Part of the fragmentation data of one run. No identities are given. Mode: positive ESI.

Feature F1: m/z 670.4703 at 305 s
strong (>30%): 385.2957 519.3661 653.4422 670.4738
medium (5-30%): 119.0846 239.2344 501.3597
weak (<5%): 129.0562 135.0798 251.1386 281.1389 355.3096 367.2805 519.3189 533.3543 533.4912 635.4304 635.5112

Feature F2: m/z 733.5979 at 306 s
strong (>30%): 675.5449
medium (5-30%): 184.0729 733.5986
weak (<5%): 657.5331

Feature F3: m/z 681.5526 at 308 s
strong (>30%): 681.5508
medium (5-30%): 498.4888 621.3121 622.4798
weak (<5%): 59.0622 279.1148 335.1747 453.1233 468.4786 474.4568 492.4844 509.1796 565.2594 608.4023 621.3649 628.2789 664.4442 664.4614

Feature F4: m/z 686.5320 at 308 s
strong (>30%): 149.0224 279.1588 391.2860 675.5447 686.5334
medium (5-30%): 167.0343 184.0730 205.0880 408.3192 514.4551 638.4614
weak (<5%): 113.1337 296.1862 474.4649 492.4572 514.4848 638.4270 645.3115

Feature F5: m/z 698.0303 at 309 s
strong (>30%): 514.4611 638.4529 639.4594
medium (5-30%): 515.4644 698.0350
weak (<5%): 146.9798 474.4750

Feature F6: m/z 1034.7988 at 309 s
strong (>30%): 697.5253 1034.7953
medium (5-30%): 638.4562 644.2958
weak (<5%): 413.2562 413.2809 414.2642 514.4318 514.4562 514.4778 643.2932 643.3113 698.4825 698.5159 698.5367 698.5664 909.5376 974.5079

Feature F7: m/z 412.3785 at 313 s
strong (>30%): 412.3817
medium (5-30%): 156.1419 297.2805 395.3863
weak (<5%): 123.1207 377.3122 377.3793

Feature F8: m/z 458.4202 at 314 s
strong (>30%): 458.4222
medium (5-30%): 174.1478 325.3126 441.3969
weak (<5%): 88.1133 98.0996 101.0651 116.1086 129.0519 156.1424 315.1707 315.1920 391.3611 423.3165 423.3743 423.4036 440.4454 441.3197

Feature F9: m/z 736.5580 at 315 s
strong (>30%): 678.5082
medium (5-30%): 184.0725 736.5609

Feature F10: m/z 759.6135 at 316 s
strong (>30%): 701.5615
medium (5-30%): 184.0731 759.6111

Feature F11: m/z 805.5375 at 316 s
strong (>30%): 723.5392 805.5461
medium (5-30%): 540.4784 664.4728
weak (<5%): 184.0730 413.2686 414.2728 721.2407 724.5503 802.9881

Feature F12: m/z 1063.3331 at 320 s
strong (>30%): 701.5712 723.5356 1063.3309
medium (5-30%): 184.0732 540.4948 541.4829 664.4467 673.3481 673.3991 702.5720 724.5179 724.5495 724.5851 725.5479
weak (<5%): 184.0889 540.4751 700.4767 1003.4729

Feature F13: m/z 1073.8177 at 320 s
strong (>30%): 723.5467 1073.8319
medium (5-30%): 664.4734 724.5434
weak (<5%): 540.4696 540.4854 664.4480 723.6111 724.5825

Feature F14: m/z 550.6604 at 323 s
strong (>30%): 550.6643
medium (5-30%): 59.0627 239.1490 490.2453 533.4564
weak (<5%): 89.0583 133.0825 175.1511 317.1110 318.1260 351.2708 365.2905 378.4182 490.2797 490.4329 491.4258 515.4142 515.4639

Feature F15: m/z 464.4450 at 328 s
strong (>30%): 429.3745
medium (5-30%): 74.0969 165.0913 264.2672 447.3518 464.4456
weak (<5%): 137.0973 149.0217 163.1102 177.0891 191.1086 205.1186 282.2764 307.1908 317.2486 339.3409 411.3565 447.3988

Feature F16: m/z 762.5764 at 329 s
strong (>30%): 704.5263
medium (5-30%): 184.0736
weak (<5%): 125.0015 704.5892 727.5270

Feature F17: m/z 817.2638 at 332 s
strong (>30%): 730.5419 817.2667
medium (5-30%): 104.1114 179.1068 184.0729 219.1747 470.2389 632.3678 688.3893 688.4082 730.5158 758.4656 758.5714 759.5621
weak (<5%): 59.0614 476.2384 490.2936 536.3798

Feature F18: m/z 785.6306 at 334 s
strong (>30%): 219.1743 220.1774 727.5760
medium (5-30%): 184.0728 310.3139
weak (<5%): 203.1439 204.1454 602.4702 726.5006 729.4597 767.5594 768.5481 782.9948

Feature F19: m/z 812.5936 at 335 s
strong (>30%): 754.5401 812.5947
medium (5-30%): 184.0728
weak (<5%): 752.5184

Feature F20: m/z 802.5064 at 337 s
strong (>30%): 219.1743 220.1774 785.5317
medium (5-30%): 203.1435 729.4692
weak (<5%): 204.1469 561.2828 567.3649 617.3434 619.4695 673.4028 728.4672 743.4645 784.5319 799.9972

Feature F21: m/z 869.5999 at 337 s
strong (>30%): 869.6030
medium (5-30%): 86.0728 782.5621 811.6069
weak (<5%): 184.0723 610.3184 752.4929 752.5196 752.5444 752.5626 754.5289 754.5698 809.4435 809.5201 809.5599 811.5814 828.5426

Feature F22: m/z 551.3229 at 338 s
strong (>30%): 383.1350 439.2052 495.2670
medium (5-30%): 327.0797 533.5021
weak (<5%): 59.0579 379.4181 439.2369 534.4160

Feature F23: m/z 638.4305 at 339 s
strong (>30%): 621.3148
medium (5-30%): 509.1863 565.2518 638.4380
weak (<5%): 88.1134 223.0437 223.0562 271.2021 271.2165 279.1187 297.1248 335.1851 397.0686 453.1283

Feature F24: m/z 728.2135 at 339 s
strong (>30%): 184.0735
medium (5-30%): 185.0771 219.1778
weak (<5%): 450.3721 669.4219 710.5778

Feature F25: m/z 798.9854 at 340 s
strong (>30%): 184.0755 391.2867
medium (5-30%): 149.0244 149.0357 167.0308 392.2854 408.3059 740.5732
weak (<5%): 261.1422 725.5779 781.6063

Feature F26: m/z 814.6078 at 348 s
strong (>30%): 756.5569 814.6060
medium (5-30%): 184.0731
weak (<5%): 631.4749 755.4583

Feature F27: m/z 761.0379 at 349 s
strong (>30%): 703.5710 761.0352
medium (5-30%): 184.0728 478.3291
weak (<5%): 186.0743 280.2687 462.7976 502.4764 520.5125 524.2983 524.3199 597.4867 609.9321 632.9092 632.9302 682.4594 686.2592 731.5021

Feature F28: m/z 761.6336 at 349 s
strong (>30%): 703.5757
medium (5-30%): 184.0727
weak (<5%): 685.5652

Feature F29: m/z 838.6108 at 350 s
strong (>30%): 780.5541
medium (5-30%): 184.0730 838.6082

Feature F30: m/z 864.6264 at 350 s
strong (>30%): 806.5704 864.6292
medium (5-30%): 184.0728 520.5092 521.5137 522.5125 846.6208
weak (<5%): 264.2685 265.2714 266.2751 503.5026 504.5002 538.5193 539.5216 540.5226 604.5421 684.5703

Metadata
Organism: Homo sapiens
Neuropathy: absent
Clinical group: pre-diabetic
Material: plasma
Method: reversed-phase LC-MS positive mode QTOF
Study: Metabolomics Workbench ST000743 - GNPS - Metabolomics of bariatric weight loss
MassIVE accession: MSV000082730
